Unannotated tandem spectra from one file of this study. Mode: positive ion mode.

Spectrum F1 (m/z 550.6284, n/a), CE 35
550.585 100

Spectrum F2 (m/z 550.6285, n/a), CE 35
550.569 100

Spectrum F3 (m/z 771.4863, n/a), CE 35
599.463 100
685.286 65
685.309 66

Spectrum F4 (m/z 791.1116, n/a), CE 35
693.102 71
693.179 100
693.237 6

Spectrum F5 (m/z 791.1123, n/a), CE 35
693.102 100
694.183 5

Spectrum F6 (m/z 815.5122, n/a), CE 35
729.305 100

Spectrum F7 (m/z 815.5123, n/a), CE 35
729.394 100
743.308 99

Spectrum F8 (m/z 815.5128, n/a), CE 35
815.430 100

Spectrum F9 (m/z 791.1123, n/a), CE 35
693.060 100
694.021 4

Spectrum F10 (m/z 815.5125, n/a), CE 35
551.327 24
729.357 70
729.440 100

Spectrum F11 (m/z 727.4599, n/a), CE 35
641.271 100

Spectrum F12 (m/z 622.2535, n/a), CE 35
581.227 17
599.237 100
600.240 19
617.248 18
622.253 5
